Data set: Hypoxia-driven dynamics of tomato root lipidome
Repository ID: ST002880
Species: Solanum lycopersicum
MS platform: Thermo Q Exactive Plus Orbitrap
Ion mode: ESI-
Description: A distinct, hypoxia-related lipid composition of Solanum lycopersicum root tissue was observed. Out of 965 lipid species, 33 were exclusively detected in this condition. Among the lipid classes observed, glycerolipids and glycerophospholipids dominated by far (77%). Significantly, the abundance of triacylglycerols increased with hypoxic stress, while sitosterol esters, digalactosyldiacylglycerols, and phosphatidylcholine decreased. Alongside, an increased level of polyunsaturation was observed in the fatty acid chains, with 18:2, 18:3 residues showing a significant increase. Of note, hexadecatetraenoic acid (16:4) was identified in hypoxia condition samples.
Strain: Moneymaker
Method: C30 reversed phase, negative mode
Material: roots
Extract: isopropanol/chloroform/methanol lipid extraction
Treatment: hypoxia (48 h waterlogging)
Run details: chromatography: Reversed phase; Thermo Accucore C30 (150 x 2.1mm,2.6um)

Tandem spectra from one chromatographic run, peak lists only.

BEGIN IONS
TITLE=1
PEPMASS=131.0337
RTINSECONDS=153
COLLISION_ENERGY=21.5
84.9177 5
85.0645 5
87.0438 16
99.9243 68
113.9249 100
END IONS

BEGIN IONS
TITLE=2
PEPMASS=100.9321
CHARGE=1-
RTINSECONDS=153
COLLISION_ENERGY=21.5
70.0071 3
70.0114 3
100.9321 100
END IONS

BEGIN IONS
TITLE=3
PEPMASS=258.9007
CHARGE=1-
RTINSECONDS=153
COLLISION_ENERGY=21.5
99.9242 5
200.8581 100
END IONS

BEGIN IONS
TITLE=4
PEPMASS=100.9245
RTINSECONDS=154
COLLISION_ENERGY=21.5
99.9243 44
99.9553 1
100.8968 1
100.9029 1
100.9246 54
100.9322 100
100.9551 1
100.9635 1
END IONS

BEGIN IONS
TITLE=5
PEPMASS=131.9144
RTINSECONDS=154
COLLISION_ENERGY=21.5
99.9243 19
100.9321 7
115.9193 100
END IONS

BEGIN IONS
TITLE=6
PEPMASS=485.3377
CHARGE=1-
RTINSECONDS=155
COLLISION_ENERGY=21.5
288.2926 100
485.3376 54
END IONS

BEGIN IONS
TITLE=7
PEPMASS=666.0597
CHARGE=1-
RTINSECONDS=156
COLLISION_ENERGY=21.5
63.2288 3
71.1936 4
71.1973 7
71.2006 5
74.0084 6
86.6652 3
148.3489 3
226.5587 3
297.9182 3
666.0597 100
END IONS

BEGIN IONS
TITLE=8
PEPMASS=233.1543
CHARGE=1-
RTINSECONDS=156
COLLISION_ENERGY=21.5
62.1967 2
69.5822 3
69.5862 21
74.2940 2
87.4339 2
97.2665 2
117.5583 2
132.6272 2
136.8014 2
233.1543 100
END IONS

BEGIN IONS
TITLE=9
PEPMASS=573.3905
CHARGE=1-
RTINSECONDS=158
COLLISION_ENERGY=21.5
57.0422 6
288.2926 36
513.3690 100
END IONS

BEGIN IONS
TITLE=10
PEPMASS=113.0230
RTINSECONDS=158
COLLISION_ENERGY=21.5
68.9942 100
END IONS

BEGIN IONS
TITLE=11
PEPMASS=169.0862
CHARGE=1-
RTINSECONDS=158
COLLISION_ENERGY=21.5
71.0485 7
125.0959 100
158.8001 8
169.0862 39
END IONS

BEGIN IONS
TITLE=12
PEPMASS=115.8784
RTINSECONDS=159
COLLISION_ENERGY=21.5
69.8354 17
99.9243 100
END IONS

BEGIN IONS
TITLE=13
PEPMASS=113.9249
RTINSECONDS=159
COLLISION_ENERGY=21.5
68.9942 20
69.9976 19
97.9298 9
113.9249 100
END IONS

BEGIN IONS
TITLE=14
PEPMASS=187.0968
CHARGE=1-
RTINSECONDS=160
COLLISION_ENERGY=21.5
97.9300 14
98.9377 9
99.9241 8
113.9247 38
115.9192 6
125.0956 32
142.9278 9
158.8920 7
159.8932 6
187.0967 100
END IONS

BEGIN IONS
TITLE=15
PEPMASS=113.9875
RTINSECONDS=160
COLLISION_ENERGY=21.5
68.9942 100
69.9976 98
97.9298 60
113.9876 24
END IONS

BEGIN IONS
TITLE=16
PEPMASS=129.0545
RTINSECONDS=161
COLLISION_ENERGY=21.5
52.1102 28
71.1919 66
71.1963 100
71.1996 50
85.0280 47
98.0131 34
104.7496 29
129.0540 74
END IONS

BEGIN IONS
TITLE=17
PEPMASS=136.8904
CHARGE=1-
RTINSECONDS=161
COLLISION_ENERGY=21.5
62.0663 5
93.0330 13
93.0444 6
136.8905 100
END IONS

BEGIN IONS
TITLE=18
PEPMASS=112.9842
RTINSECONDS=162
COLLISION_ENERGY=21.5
68.9942 100
112.9842 10
END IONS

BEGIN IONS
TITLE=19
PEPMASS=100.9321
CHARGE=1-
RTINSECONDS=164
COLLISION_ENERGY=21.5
83.9294 1
100.9322 100
END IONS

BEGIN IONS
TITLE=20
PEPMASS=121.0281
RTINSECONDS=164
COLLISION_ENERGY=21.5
57.4786 2
70.6228 11
83.9893 1
112.5430 2
119.4853 2
121.0281 100
END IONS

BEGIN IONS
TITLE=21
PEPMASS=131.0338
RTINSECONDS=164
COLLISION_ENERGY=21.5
87.0436 17
99.9243 77
113.9248 100
131.0338 8
END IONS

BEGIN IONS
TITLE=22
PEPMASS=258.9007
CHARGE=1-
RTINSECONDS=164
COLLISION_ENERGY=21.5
99.9242 5
200.8582 100
END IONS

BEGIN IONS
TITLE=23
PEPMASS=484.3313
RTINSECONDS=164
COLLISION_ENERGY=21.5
55.4076 5
66.7635 5
69.7983 68
97.2659 7
104.3723 6
118.6057 4
287.2860 100
288.2921 10
484.3317 98
END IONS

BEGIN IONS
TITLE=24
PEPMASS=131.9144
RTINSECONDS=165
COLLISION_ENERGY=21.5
71.1896 5
99.9244 16
100.9321 6
115.9193 100
END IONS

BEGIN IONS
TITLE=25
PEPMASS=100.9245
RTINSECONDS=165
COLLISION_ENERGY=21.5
70.8269 3
70.8313 4
100.9246 100
END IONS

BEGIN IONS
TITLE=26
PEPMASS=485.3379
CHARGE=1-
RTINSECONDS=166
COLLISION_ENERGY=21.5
53.9276 5
196.0375 7
288.2926 100
485.3379 91
END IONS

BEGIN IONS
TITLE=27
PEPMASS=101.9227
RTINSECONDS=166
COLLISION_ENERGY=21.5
69.0524 26
99.9243 100
101.9226 32
END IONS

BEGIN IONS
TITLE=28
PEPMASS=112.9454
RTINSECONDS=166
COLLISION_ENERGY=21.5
68.9942 100
END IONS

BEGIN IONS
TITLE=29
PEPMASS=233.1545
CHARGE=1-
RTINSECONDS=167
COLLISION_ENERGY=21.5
65.0577 1
68.9724 1
70.0212 8
70.0255 7
83.0485 2
188.9410 2
233.1543 100
END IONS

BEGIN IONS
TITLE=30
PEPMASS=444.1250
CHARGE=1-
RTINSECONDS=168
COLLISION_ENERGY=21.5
99.9243 66
100.9322 16
115.9195 31
144.9222 42
160.8786 12
184.1075 10
399.1279 100
END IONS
